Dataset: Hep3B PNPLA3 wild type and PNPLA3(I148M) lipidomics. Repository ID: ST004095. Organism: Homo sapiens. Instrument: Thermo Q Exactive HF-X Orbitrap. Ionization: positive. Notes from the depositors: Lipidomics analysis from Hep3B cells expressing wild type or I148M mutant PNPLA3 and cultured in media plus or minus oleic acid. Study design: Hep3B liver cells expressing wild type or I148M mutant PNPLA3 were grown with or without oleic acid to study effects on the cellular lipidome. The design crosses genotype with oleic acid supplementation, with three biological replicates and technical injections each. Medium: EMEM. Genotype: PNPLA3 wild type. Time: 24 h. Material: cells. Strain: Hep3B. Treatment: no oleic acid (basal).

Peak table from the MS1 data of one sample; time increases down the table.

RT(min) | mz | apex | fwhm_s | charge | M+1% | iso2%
1.48 | 381.1096 | 9.6e5 | 9 | - | - | -
1.48 | 387.1911 | 7.8e5 | 10 | 1 | 24 | -
1.48 | 430.3475 | 6.5e5 | 17 | 2 | 64 | -
1.53 | 264.1746 | 2.4e6 | 6 | 1 | 21 | -
1.55 | 280.2634 | 1.7e6 | 7 | 1 | 18 | -
1.55 | 298.2739 | 1.6e6 | 8 | 1 | 19 | -
1.55 | 542.3240 | 9.0e5 | 8 | 1 | 35 | -
1.55 | 310.1799 | 6.8e5 | 9 | 1 | 23 | -
1.56 | 267.1719 | 2.1e6 | 10 | 1 | 14 | -
1.58 | 298.3467 | 9.3e5 | 12 | 1 | 24 | -
1.61 | 385.2735 | 1.0e6 | 7 | 1 | 23 | -
1.63 | 371.3265 | 8.9e5 | 9 | 1 | 22 | -
1.66 | 279.1590 | 4.7e6 | 10 | 1 | 18 | 2
1.66 | 340.2303 | 7.1e5 | 8 | 1 | 22 | -
1.66 | 316.3208 | 7.0e5 | 12 | 1 | 21 | -
1.67 | 301.1409 | 3.0e6 | 10 | 1 | 18 | -
1.67 | 324.2167 | 2.4e6 | 10 | 1 | 21 | -
1.67 | 342.1674 | 7.7e5 | 10 | 1 | 26 | -
1.67 | 317.1148 | 7.0e5 | 10 | 1 | 17 | -
1.69 | 268.2633 | 7.6e5 | 12 | 1 | 21 | -
1.74 | 468.3084 | 5.6e6 | 8 | 1 | 27 | 4
1.78 | 568.3397 | 9.1e5 | 12 | 1 | 33 | 8
1.80 | 468.3893 | 1.0e6 | 31 | 1 | 27 | 6
1.80 | 393.3290 | 6.6e5 | 12 | 2 | 54 | -
1.81 | 512.4156 | 1.4e6 | 47 | 1 | 29 | 6
1.81 | 526.2928 | 8.5e5 | 7 | 1 | 29 | -
1.86 | 688.5202 | 8.5e5 | 42 | - | - | -
1.88 | 544.3397 | 2.3e6 | 13 | 1 | 30 | 6
1.89 | 452.2769 | 8.0e5 | 8 | 1 | 24 | -
1.91 | 332.3310 | 2.6e6 | 12 | 1 | 27 | 3
1.92 | 502.2926 | 2.6e6 | 8 | 1 | 27 | 4
1.92 | 258.2791 | 2.0e6 | 8 | 1 | 17 | -
1.92 | 520.3397 | 1.7e6 | 17 | 1 | 30 | 6
2.10 | 316.2845 | 9.6e5 | 12 | 1 | 20 | -
2.11 | 482.3241 | 3.0e6 | 10 | 1 | 26 | 4
2.13 | 326.3779 | 2.1e6 | 14 | 1 | 23 | -
2.14 | 746.5620 | 9.4e5 | 59 | - | - | -
2.18 | 330.3365 | 1.0e6 | 11 | 1 | 23 | -
2.18 | 790.5884 | 6.2e5 | 57 | - | - | -
2.21 | 339.2893 | 1.4e6 | 9 | 1 | 23 | -
2.25 | 302.3052 | 2.4e6 | 10 | 1 | 18 | -
2.25 | 508.3398 | 1.1e6 | 11 | 1 | 29 | 6
2.27 | 702.5359 | 1.4e6 | 62 | 1 | 38 | 10
2.33 | 546.3552 | 6.9e5 | 21 | 1 | 40 | 7
2.33 | 659.5131 | 6.6e5 | 76 | 1 | 22 | -
2.41 | 571.4607 | 7.7e5 | 82 | 1 | 20 | -
2.42 | 530.3483 | 1.1e6 | 15 | 1 | 33 | -
2.42 | 502.3161 | 1.1e6 | 14 | 1 | 31 | -
2.42 | 485.2894 | 1.0e6 | 7 | 1 | 34 | 6
2.42 | 529.3271 | 8.7e5 | 10 | 1 | 25 | 7
2.44 | 688.5201 | 1.3e6 | 14 | 1 | 44 | 10
2.47 | 394.3525 | 7.0e5 | 34 | 1 | 27 | -
2.49 | 644.4938 | 1.9e6 | 12 | 1 | 37 | 9
2.49 | 482.4049 | 1.9e6 | 56 | - | - | -
2.50 | 400.3417 | 3.8e6 | 7 | 1 | 25 | -
2.50 | 600.4677 | 2.4e6 | 15 | 1 | 38 | -
2.50 | 350.3261 | 1.0e6 | 19 | - | - | -
2.52 | 438.3787 | 1.1e6 | 41 | - | - | -
2.52 | 311.2556 | 7.5e5 | 19 | - | - | -
2.55 | 556.4414 | 3.5e6 | 13 | 1 | 34 | 8
2.55 | 483.4082 | 6.3e5 | 48 | - | - | -
2.56 | 628.4991 | 1.3e6 | 91 | - | - | -
2.56 | 499.5878 | 1.1e6 | 7 | - | - | -
2.56 | 493.1222 | 1.0e6 | 7 | - | - | -
2.56 | 429.2607 | 1.0e6 | 8 | 1 | 30 | -
2.56 | 478.3294 | 7.6e5 | 11 | - | - | -
2.58 | 534.2950 | 1.7e6 | 7 | 1 | 31 | -
2.59 | 512.4154 | 3.4e6 | 16 | 1 | 29 | 7
2.59 | 991.6715 | 8.6e5 | 5 | 1 | 66 | -
2.59 | 286.3101 | 7.7e5 | 10 | 1 | 28 | -
2.59 | 496.3943 | 6.4e5 | 10 | - | - | -
2.61 | 760.5787 | 1.4e6 | 14 | 1 | 50 | -
2.61 | 502.3471 | 9.1e5 | 9 | 1 | 29 | -
2.62 | 476.2742 | 2.0e6 | 6 | 1 | 27 | -
2.62 | 313.2733 | 1.9e6 | 6 | 1 | 18 | -
2.62 | 436.2815 | 9.2e5 | 6 | 1 | 23 | -
2.62 | 716.5512 | 9.1e5 | 47 | - | - | -
2.62 | 426.3569 | 6.2e5 | 9 | 1 | 37 | -
2.64 | 468.3891 | 3.8e6 | 14 | 1 | 24 | -
2.67 | 424.3629 | 2.7e6 | 14 | 1 | 24 | -
2.67 | 584.4730 | 1.5e6 | 104 | 1 | 40 | -
2.67 | 407.3361 | 6.3e5 | 7 | - | - | -
2.68 | 469.3132 | 2.2e6 | 15 | 1 | 29 | -
2.68 | 540.4468 | 1.7e6 | 83 | 1 | 31 | -
2.68 | 229.6742 | 1.1e6 | 225 | - | - | -
2.68 | 672.5251 | 1.0e6 | 85 | - | - | -
2.68 | 567.3550 | 8.3e5 | 10 | 1 | 33 | -
2.68 | 550.3749 | 7.7e5 | 9 | - | - | -
2.70 | 363.3102 | 1.2e6 | 13 | 1 | 21 | -
2.70 | 492.3893 | 6.9e5 | 8 | 1 | 27 | -
2.71 | 380.3368 | 1.9e6 | 13 | 1 | 30 | -
2.71 | 532.9788 | 7.0e5 | 6 | - | - | -
2.71 | 525.8574 | 6.1e5 | 11 | - | - | -
2.73 | 544.3371 | 2.5e6 | 11 | 1 | 27 | -
2.73 | 681.3424 | 7.4e5 | 23 | - | - | -
2.74 | 529.3612 | 1.0e6 | 14 | - | - | -
2.76 | 336.3105 | 7.8e5 | 13 | - | - | -
2.78 | 486.3456 | 1.1e6 | 7 | - | - | -
2.78 | 594.3765 | 8.8e5 | 25 | 1 | 38 | -
2.78 | 509.3342 | 7.2e5 | 6 | 1 | 23 | -
2.78 | 346.3329 | 6.3e5 | 7 | - | - | -
2.79 | 360.3621 | 1.7e6 | 13 | 1 | 26 | -
2.82 | 330.3000 | 7.1e5 | 12 | - | - | -
2.87 | 420.3319 | 6.7e5 | 15 | 1 | 25 | -
2.92 | 654.3316 | 1.9e6 | 11 | 1 | 35 | 8
2.92 | 637.3051 | 1.5e6 | 10 | 1 | 38 | 9
2.92 | 650.4386 | 7.5e5 | 13 | 1 | 37 | 11
3.00 | 603.4968 | 1.1e6 | 16 | 2 | 83 | -
3.04 | 480.3449 | 2.1e6 | 12 | 1 | 27 | -
3.12 | 622.4078 | 6.2e5 | 24 | 1 | 39 | -
3.16 | 408.2930 | 5.8e6 | 10 | 1 | 27 | 4
3.16 | 470.2148 | 1.8e6 | 11 | 1 | 29 | 51
3.17 | 482.3608 | 2.3e6 | 13 | 1 | 28 | 5
3.27 | 468.3086 | 9.6e5 | 7 | 1 | 21 | -
3.30 | 358.3679 | 7.0e5 | 12 | 1 | 27 | -
3.31 | 536.3712 | 9.2e5 | 13 | 1 | 33 | 7
3.31 | 508.3765 | 7.1e5 | 14 | 1 | 31 | -
3.31 | 666.4341 | 6.2e5 | 9 | 1 | 32 | 9
3.44 | 554.1761 | 1.3e6 | 7 | 1 | 49 | 35
3.44 | 371.1013 | 8.2e5 | 7 | 1 | 26 | 14
3.66 | 546.3531 | 9.4e5 | 8 | 1 | 31 | -
3.68 | 716.5519 | 1.2e6 | 21 | - | - | -
3.74 | 672.5256 | 1.8e6 | 21 | 1 | 38 | 9
3.80 | 628.4995 | 2.5e6 | 22 | 1 | 34 | 8
3.83 | 428.3731 | 1.6e6 | 9 | 1 | 29 | -
3.85 | 650.4389 | 4.8e6 | 26 | 1 | 37 | -
3.86 | 584.4732 | 3.2e6 | 18 | 1 | 35 | 6
3.92 | 540.4469 | 3.6e6 | 17 | 1 | 37 | 8
3.95 | 524.3337 | 1.3e6 | 13 | - | - | -
3.95 | 676.4546 | 9.6e5 | 23 | 1 | 46 | -
3.99 | 496.4206 | 3.9e6 | 15 | 1 | 30 | 5
3.99 | 1047.7343 | 7.4e5 | 8 | 1 | 75 | 16
3.99 | 506.3603 | 6.5e5 | 11 | 1 | 35 | -
4.01 | 562.3266 | 1.8e6 | 9 | 1 | 28 | -
4.01 | 527.8986 | 9.0e5 | 5 | - | - | -
4.01 | 520.8779 | 8.6e5 | 6 | - | - | -
4.01 | 530.3790 | 8.4e5 | 10 | 1 | 27 | -
4.01 | 352.2456 | 6.2e5 | 22 | 1 | 26 | -
4.04 | 379.2816 | 2.5e6 | 14 | 1 | 25 | -
4.04 | 743.5602 | 8.5e5 | 8 | 1 | 53 | -
4.05 | 452.3942 | 2.8e6 | 15 | 1 | 26 | -
4.05 | 504.3061 | 2.4e6 | 7 | 1 | 28 | -
4.05 | 341.3049 | 1.9e6 | 7 | 1 | 24 | -
4.05 | 464.3142 | 8.4e5 | 7 | 1 | 42 | -
4.07 | 550.3867 | 5.4e6 | 12 | 1 | 30 | 7
4.13 | 408.3682 | 1.8e6 | 14 | 1 | 29 | -
4.13 | 391.3413 | 9.5e5 | 13 | 1 | 23 | -
4.15 | 508.3400 | 1.2e6 | 9 | 1 | 30 | -
4.21 | 364.3420 | 8.2e5 | 14 | 1 | 24 | -
4.51 | 430.3641 | 2.4e6 | 13 | 1 | 26 | 5
4.51 | 228.1959 | 1.2e6 | 14 | 1 | 17 | -
4.51 | 226.1802 | 1.0e6 | 13 | 1 | 17 | -
4.51 | 408.3084 | 1.0e6 | 13 | 1 | 25 | -
4.51 | 431.3845 | 9.2e5 | 13 | 1 | 25 | -
4.74 | 508.3764 | 1.2e6 | 19 | 1 | 32 | -
4.89 | 628.1948 | 1.4e6 | 7 | 1 | 57 | 41
4.94 | 510.3920 | 1.6e6 | 17 | 1 | 30 | 5
4.96 | 538.3868 | 2.7e6 | 14 | 1 | 30 | 7
4.99 | 430.3640 | 1.3e6 | 13 | 1 | 23 | 5
4.99 | 228.1959 | 1.2e6 | 14 | 1 | 15 | -
4.99 | 244.1908 | 7.1e5 | 14 | 1 | 16 | -
5.11 | 746.6632 | 1.6e6 | 16 | - | - | -
5.14 | 747.6803 | 7.1e5 | 19 | 1 | 32 | -
5.19 | 746.6723 | 1.1e6 | 14 | - | - | -
5.31 | 284.2947 | 7.2e5 | 11 | 1 | 23 | -
5.36 | 429.2104 | 8.7e5 | 13 | 1 | 23 | 11
5.46 | 739.5731 | 6.6e5 | 41 | 1 | 44 | -
5.54 | 745.6567 | 4.6e6 | 6 | 1 | 34 | -
5.54 | 723.6010 | 3.6e6 | 44 | 1 | 55 | -
5.54 | 725.6877 | 8.3e5 | 6 | - | - | -
5.65 | 437.3450 | 1.9e6 | 16 | - | - | -
5.67 | 435.3215 | 5.3e6 | 17 | - | - | -
5.74 | 209.0808 | 2.6e6 | 11 | 1 | 12 | -
5.74 | 279.1589 | 2.3e6 | 12 | 1 | 15 | -
5.74 | 464.3733 | 8.5e5 | 16 | 1 | 44 | -
5.76 | 798.5874 | 7.0e6 | 11 | 1 | 51 | 17
5.76 | 819.5166 | 4.3e6 | 12 | 1 | 52 | 22
5.76 | 438.3189 | 6.2e5 | 14 | - | - | -
5.78 | 436.3418 | 6.8e6 | 17 | - | - | -
5.78 | 464.3368 | 3.2e6 | 15 | 1 | 29 | 7
5.78 | 450.3574 | 2.0e6 | 16 | 1 | 38 | -
5.78 | 520.4360 | 1.2e6 | 15 | - | - | -
5.78 | 490.3889 | 6.9e5 | 15 | - | - | -
5.79 | 436.3249 | 1.5e6 | 17 | - | - | -
5.92 | 393.2975 | 1.4e6 | 8 | 1 | 24 | -
6.08 | 552.4024 | 2.9e6 | 15 | 1 | 31 | 6
6.11 | 510.3555 | 9.8e5 | 7 | 1 | 29 | -
6.12 | 747.6756 | 8.0e5 | 29 | - | - | -
6.18 | 718.6459 | 1.3e6 | 33 | 1 | 53 | -
6.18 | 666.6012 | 1.0e6 | 29 | - | - | -
6.20 | 760.6913 | 6.8e5 | 16 | - | - | -
6.23 | 739.5736 | 1.1e6 | 19 | 1 | 46 | 16
6.23 | 759.6720 | 8.4e5 | 19 | 1 | 30 | -
6.24 | 723.6009 | 7.7e6 | 19 | 1 | 50 | 12
6.24 | 570.4575 | 2.6e6 | 413 | 1 | 38 | -
6.24 | 614.4838 | 2.5e6 | 299 | 1 | 35 | -
6.24 | 526.4313 | 2.5e6 | 257 | - | - | -
6.24 | 665.5977 | 2.1e6 | 19 | - | - | -
6.24 | 658.5100 | 2.0e6 | 310 | - | - | -
6.24 | 725.6876 | 2.0e6 | 20 | 1 | 43 | 11
